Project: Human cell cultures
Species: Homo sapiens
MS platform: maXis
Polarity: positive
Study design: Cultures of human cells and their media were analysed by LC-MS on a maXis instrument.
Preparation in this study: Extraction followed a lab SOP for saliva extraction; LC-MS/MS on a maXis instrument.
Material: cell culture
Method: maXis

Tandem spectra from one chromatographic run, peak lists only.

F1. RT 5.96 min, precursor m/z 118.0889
Mass,Int.
105.6095,5
105.6976,12
118.0871,100

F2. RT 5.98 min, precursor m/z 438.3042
Mass,Int.
109.1040,7
142.0273,7
174.8898,7
180.0439,7
243.0053,6
266.2853,25
267.2924,19
284.2934,28
325.7991,7
364.7784,7
374.1330,7
374.3135,7
395.2629,12
438.2982,100

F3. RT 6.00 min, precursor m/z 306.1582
Mass,Int.
95.0871,46
192.0308,33
223.9977,54
224.1028,34
239.9925,36
240.1028,100
255.0022,28
256.0234,60
267.9927,27
272.9908,34
273.9993,42
274.0385,40
295.1443,28
306.1561,39

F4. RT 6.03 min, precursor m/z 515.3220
Mass,Int.
104.1081,69
153.0812,16
162.9501,12
164.9929,13
181.0360,13
184.0804,19
198.9727,11
216.9832,14
313.2768,13
350.1683,10
402.1813,10
459.2479,100
478.3275,11
515.3181,19

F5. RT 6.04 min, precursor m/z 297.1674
Mass,Int.
86.0976,37
105.0694,35
184.0733,100
192.8798,35
198.0874,35
215.8881,42
240.1014,42
256.9470,35
257.9167,44
262.2213,37
277.1482,68
277.2481,37
287.1623,43
294.3521,37

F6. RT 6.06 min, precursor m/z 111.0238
Mass,Int.
97.0102,100
97.9512,25
98.0006,73

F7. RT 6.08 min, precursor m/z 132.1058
Mass,Int.
86.0982,50
94.9458,8
110.0160,20
112.0205,18
132.1047,100

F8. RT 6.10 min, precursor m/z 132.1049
Mass,Int.
86.0999,10
100.9584,12
111.0214,11
115.9706,9
132.1033,100

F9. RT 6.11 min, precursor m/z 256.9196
Mass,Int.
115.9632,31
174.9050,13
176.1177,14
194.8633,15
202.8690,13
212.8852,12
215.8904,12
230.8803,12
233.9009,100
236.8919,13
236.9497,10
239.2466,15
243.8939,18
251.9053,57

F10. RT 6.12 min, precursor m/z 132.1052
Mass,Int.
101.0081,15
109.0155,25
132.1022,100

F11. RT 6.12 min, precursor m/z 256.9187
Mass,Int.
103.0730,33
119.1037,27
167.0714,30
208.8905,28
216.8905,28
217.8796,28
220.8833,24
231.9064,23
233.9025,82
233.9459,24
235.8976,32
251.9093,100
252.9042,40
253.9147,23

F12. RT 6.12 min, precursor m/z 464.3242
Mass,Int.
202.9478,45
267.1079,57
279.8370,45
283.0406,41
292.3083,100
297.0598,48
299.0663,49
310.3000,45
310.3262,57
360.8771,42
382.7303,38
410.4631,50
425.7090,39
446.2914,42

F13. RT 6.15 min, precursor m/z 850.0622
Mass,Int.
104.1093,24
223.0034,15
246.1396,15
522.3503,24
778.4838,16
782.7744,27
807.9990,100
808.9964,22
809.3115,31
810.3508,19
833.1152,19
835.6402,29
842.1991,21
844.6554,24

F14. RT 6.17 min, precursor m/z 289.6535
Mass,Int.
112.9952,56
180.9579,41
184.0779,100
191.1791,23
194.9399,23
196.9518,24
213.9195,41
215.9053,31
223.9942,42
240.1019,49
254.0984,23
255.0010,27
256.0268,61
266.1131,25

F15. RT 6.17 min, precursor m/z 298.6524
Mass,Int.
103.0996,23
156.0239,29
165.1635,28
170.9943,29
184.0748,54
187.0071,23
213.9061,28
224.0833,24
233.9014,22
235.8965,22
240.1032,100
258.0306,28
268.0329,23
272.9882,36

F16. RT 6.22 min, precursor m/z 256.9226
Mass,Int.
115.9657,15
142.0971,16
180.0218,14
192.9202,17
215.8872,82
217.8804,29
230.8709,13
233.0820,18
233.8995,100
234.8875,12
234.9153,31
251.9197,41
252.9198,16
253.9047,13

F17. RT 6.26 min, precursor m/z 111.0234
Mass,Int.
90.5093,61
99.0162,19
99.5156,41
100.0149,20
100.3343,13
108.5186,100

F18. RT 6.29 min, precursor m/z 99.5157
Mass,Int.
79.0205,29
99.5144,100

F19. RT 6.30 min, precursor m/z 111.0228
Mass,Int.
79.0258,30
87.0063,24
97.0143,22
98.0789,7
98.9628,23
100.0145,100
101.0124,21
103.0079,23
107.0139,31
107.9858,7
108.8744,5
111.0216,26

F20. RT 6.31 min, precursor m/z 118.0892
Mass,Int.
115.9675,10
118.0900,100

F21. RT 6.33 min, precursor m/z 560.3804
Mass,Int.
141.1696,29
154.0854,13
184.0742,100
309.6669,28
341.9983,13
377.3051,14
429.1976,13
459.7025,15
527.3890,13
536.7455,14
539.0811,19
541.7288,31
542.3669,21
542.8213,15

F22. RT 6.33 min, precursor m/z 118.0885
Mass,Int.
88.8617,4
99.9506,22
118.0872,100

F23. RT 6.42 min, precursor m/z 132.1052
Mass,Int.
86.0972,35
132.1045,100

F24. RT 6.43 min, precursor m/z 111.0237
Mass,Int.
88.0059,67
97.0104,89
98.0075,65
100.0158,100
101.0129,87

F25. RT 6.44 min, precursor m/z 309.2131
Mass,Int.
189.8655,83
203.0164,100
226.9757,38
229.2513,45
237.8291,68
240.1075,83
302.1593,13
307.2621,73

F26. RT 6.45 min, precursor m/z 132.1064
Mass,Int.
86.0801,12
86.0990,29
126.9601,9
132.1035,100

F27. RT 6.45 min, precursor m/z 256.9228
Mass,Int.
115.9675,21
141.1099,23
181.0942,34
192.8759,17
195.1400,20
202.8698,22
210.8867,17
215.8862,30
217.8840,22
233.2087,25
233.9001,100
239.0977,27
249.8593,23
251.9063,16

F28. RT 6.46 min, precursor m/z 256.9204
Mass,Int.
89.0615,20
93.9492,31
135.9655,22
190.9651,24
209.1171,26
215.8899,89
228.8944,27
233.9023,100
235.8948,73
238.8884,25
247.8804,22
251.9062,62
252.8628,21
252.9096,23

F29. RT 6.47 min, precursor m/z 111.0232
Mass,Int.
86.5070,13
87.0302,5
90.5083,20
90.5302,17
91.5056,7
92.9497,9
97.5143,13
99.5143,58
99.5364,14
100.5138,50
108.5200,100
109.4082,3
109.5151,33
111.0210,29

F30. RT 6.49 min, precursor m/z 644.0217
Mass,Int.
125.0319,48
148.9301,81
190.9549,75
208.9722,100
240.0992,100
467.6634,80
525.1589,38
559.6068,41
561.1773,80
564.3410,53
594.6077,63
606.7402,44
627.4767,46
628.4963,62
